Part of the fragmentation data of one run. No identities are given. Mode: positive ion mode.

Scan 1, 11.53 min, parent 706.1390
strong (>30%): 686.8014 687.1356 687.4695
medium (5-30%): 365.1360 687.8042 688.1380 706.1451

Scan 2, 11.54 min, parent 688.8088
strong (>30%): 686.8019 687.1366

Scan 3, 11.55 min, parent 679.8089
strong (>30%): 117.0896 351.2253 365.1356 380.2454 380.7484 389.2508 409.2659 409.7689 438.2878 438.7896 447.2914 467.3087 467.8086 496.3297 496.8318 525.3497 554.3726
medium (5-30%): 157.1012 175.1317 186.1236 313.1982 331.2074 337.1056 342.2190 366.1389 371.2424 439.2894 448.2971 468.3113 505.3336 525.8517 554.8744 563.3770 583.3908 612.4132 621.4216

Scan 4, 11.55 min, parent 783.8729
strong (>30%): 783.8726
weak (<5%): 686.8032 687.1367 687.4707 687.8013 781.1896 782.1845

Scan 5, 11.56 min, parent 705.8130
strong (>30%): 686.8022 687.1370 687.4706 705.8105
medium (5-30%): 365.1370 687.8057 688.1390

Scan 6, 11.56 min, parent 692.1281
strong (>30%): 688.1371 688.4727 688.8070 692.1305
medium (5-30%): 216.9238 226.9501 667.7903 680.8093 681.1310 687.1311 687.4661 687.8060 689.1443
weak (<5%): 107.9653 667.4518 668.1201 681.4605 689.4778

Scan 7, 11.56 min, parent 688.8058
strong (>30%): 686.8017 687.1364

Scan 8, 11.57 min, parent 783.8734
strong (>30%): 783.8734
weak (<5%): 226.9489 686.8015 687.1385 687.4659 687.8003 781.1882

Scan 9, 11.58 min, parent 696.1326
strong (>30%): 696.1307
medium (5-30%): 226.9542 680.8008 681.1316 692.4562 692.7954 693.1296
weak (<5%): 90.9733 129.9869 216.9221 233.0802 337.0993 338.1026 350.2149 354.8964 370.2361 379.2331 389.2506 437.2774 438.2826 445.2789 466.3017 466.8060 495.3195 629.4531 630.4550 677.4405 681.4592 693.4697 694.4821

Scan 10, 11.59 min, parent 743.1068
strong (>30%): 686.8019 687.1360 687.4722 687.8053
medium (5-30%): 688.1387

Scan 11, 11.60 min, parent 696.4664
strong (>30%): 696.4677
medium (5-30%): 226.9507 681.1293
weak (<5%): 158.9623 233.0766 337.1068 365.1399 379.2411 408.2618 409.2667 437.2785 437.7880 438.2838 466.2984 466.8038 467.3098 495.3191 495.8210 496.3334 544.3665 553.3591 629.4583 630.4571 680.7932 681.4597 681.7993 692.7986 693.1367 694.4905

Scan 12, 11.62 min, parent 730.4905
strong (>30%): 686.8002 687.1367 687.4741 730.4877
medium (5-30%): 226.9487 287.1473 337.1025 687.8047 688.1472 705.4725 705.8107 706.1505 706.4839 706.8246
weak (<5%): 158.9633 216.9222 331.2068 362.9277 686.4416 707.1503 728.8231

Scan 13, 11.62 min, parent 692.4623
strong (>30%): 687.7955 688.8052 689.1396 692.4631
medium (5-30%): 158.9635 216.9223 226.9522 247.0460 255.9290 337.1057 389.2473 429.2839 563.3802 621.4256 655.3586 661.4473 667.4747 667.7913 679.4775 680.7934 681.1365 681.4710 687.1333 687.4626 688.1411 688.4744

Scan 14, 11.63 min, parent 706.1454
strong (>30%): 686.8016 687.1370 687.4713 706.1470
medium (5-30%): 365.1363 687.8065 688.1384

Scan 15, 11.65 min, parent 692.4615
strong (>30%): 226.9491 688.8057 689.1451 692.4675
medium (5-30%): 129.9919 158.9630 216.9180 249.0597 389.2506 667.4524 667.7885 680.7995 681.4590 687.8016 688.1420 688.4781 689.4803

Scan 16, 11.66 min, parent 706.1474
strong (>30%): 686.8010 687.1351 687.4718 706.1473
medium (5-30%): 365.1353 687.8051
weak (<5%): 688.1420

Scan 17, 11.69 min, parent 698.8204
strong (>30%): 696.1326 696.4674 696.8040
medium (5-30%): 697.1363
weak (<5%): 437.2766 680.7989

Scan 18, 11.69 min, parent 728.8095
strong (>30%): 686.8034 687.1311 687.4688 705.4780 705.8093 706.1482 706.4830 706.8178
medium (5-30%): 129.9871 158.9629 216.9202 226.9505 337.1006 685.4338 687.8050 707.1515 707.4911
weak (<5%): 681.1295 686.4418 707.8184 725.4920

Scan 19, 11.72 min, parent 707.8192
strong (>30%): 705.4771 705.8109 706.1476
medium (5-30%): 686.8013 687.1364 687.4694 687.8051

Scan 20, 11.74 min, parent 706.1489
strong (>30%): 706.1489
medium (5-30%): 686.8023 687.1373 687.4729
weak (<5%): 226.9497 365.1365 687.8082 688.1400

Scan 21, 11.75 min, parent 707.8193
strong (>30%): 706.1484
medium (5-30%): 686.8024 687.1365 687.4714 705.4778 705.8124

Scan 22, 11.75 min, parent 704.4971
strong (>30%): 365.1359 686.7997 687.1325 687.4730
medium (5-30%): 90.9764 226.9511 265.9654 337.0999 366.1447 438.7833 447.2928 467.3095 554.3685 679.4564 687.8161 701.5614 702.7963

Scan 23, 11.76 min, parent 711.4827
strong (>30%): 686.8023 687.1362 687.4713 687.8040
medium (5-30%): 688.1425 707.8209 708.1601 711.4772
weak (<5%): 707.4838

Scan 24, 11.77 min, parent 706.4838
strong (>30%): 706.4838
medium (5-30%): 686.8013
weak (<5%): 365.1372 687.1371 687.4712 687.8057

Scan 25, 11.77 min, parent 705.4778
strong (>30%): 705.4772
medium (5-30%): 365.1365 686.8025 687.1381 687.4691
weak (<5%): 90.9763 158.9621 175.1327 226.9499 366.1379 371.2394 409.2682 438.2885 447.2983 467.3114 496.3254 516.3636 525.3555 621.4173 687.8011

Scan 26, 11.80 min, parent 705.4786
strong (>30%): 705.4780
medium (5-30%): 226.9518 365.1371 686.8032 687.1368 687.4727 687.8029
weak (<5%): 158.9618 366.1418 389.2553 409.2648 447.2911 467.3032 496.8312 679.4676

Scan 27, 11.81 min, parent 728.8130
strong (>30%): 706.1492 706.4848 706.8167 707.1516
medium (5-30%): 707.4841 725.4916
weak (<5%): 705.4828 705.8111 725.1602

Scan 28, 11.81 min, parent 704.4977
strong (>30%): 365.1349 686.8065 687.1387 687.4738
medium (5-30%): 158.9626 226.9511 331.2111 366.1398 438.2880 467.3077 496.3305 496.8299 554.3687 563.3745 679.4620 701.1462 701.5518

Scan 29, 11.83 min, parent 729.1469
strong (>30%): 706.1488 706.4830 706.8192 707.1517
medium (5-30%): 707.4871
weak (<5%): 705.4764 705.8105

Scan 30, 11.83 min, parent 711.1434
strong (>30%): 707.4863 707.8195 711.1438
medium (5-30%): 686.8027 687.1352 687.4746 687.8087 706.4904 706.8170 707.1551 708.1576 708.4926
weak (<5%): 709.1500

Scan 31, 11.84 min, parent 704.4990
strong (>30%): 226.9514 365.1350 467.3066 686.8015 687.1288 687.4683
medium (5-30%): 265.9629 362.9290 380.2461 389.2513 409.2684 438.2800 438.7849 496.3270 496.8282 505.3385 525.3495 554.3729 554.8785 621.4223 701.4838

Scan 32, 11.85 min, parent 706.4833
strong (>30%): 706.4833
weak (<5%): 365.1352 686.8029 687.1348

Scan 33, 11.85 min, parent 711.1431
strong (>30%): 707.4855 707.8201 711.1423
medium (5-30%): 366.1385 686.8011 687.1331 687.4691 706.4797 706.8193 707.1487 708.1570 708.4916

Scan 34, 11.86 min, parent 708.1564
strong (>30%): 706.1483 706.4834

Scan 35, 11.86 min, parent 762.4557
strong (>30%): 706.1476 706.4827 706.8168
medium (5-30%): 226.9523 687.4686 707.1541 707.4844

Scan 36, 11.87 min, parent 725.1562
strong (>30%): 706.1497 706.4817 706.8184
medium (5-30%): 707.1492 707.4825 725.1586

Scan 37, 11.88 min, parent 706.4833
strong (>30%): 706.1486 706.4830 706.8176
weak (<5%): 705.4776 705.8107

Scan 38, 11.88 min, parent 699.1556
strong (>30%): 117.0895 186.1214 331.2097 351.2243 380.2454 389.2496 409.2668 409.7688 438.2882 438.7875 447.2932 467.3088 467.8083 496.3297 496.8327 525.3488 525.8531 554.3665 554.8701 583.3921
medium (5-30%): 157.1014 175.1326 233.1723 313.1964 322.2029 342.2168 351.7268 371.2412 380.7463 429.2816 466.3042 487.3186 505.3367 563.3842 612.4084 696.4684

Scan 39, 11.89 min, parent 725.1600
strong (>30%): 706.1489 706.4831 706.8172
medium (5-30%): 707.1495 707.4894 725.1585

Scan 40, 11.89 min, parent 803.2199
strong (>30%): 706.4818 783.5376 803.2218
medium (5-30%): 158.9629 226.9488 706.1515 706.8203 707.1487 783.8724 784.2073 784.5386
weak (<5%): 265.9634 696.4764 707.4846 749.8370 784.8447 784.8854 785.2082

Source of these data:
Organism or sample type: Homo sapiens
Mass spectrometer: maXis
Run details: treatment: after probiotic supplement; clinical group: pregnant; material: rectal swab; method: C18 RP-UHPLC, positive, Bruker maXis Impact
Title: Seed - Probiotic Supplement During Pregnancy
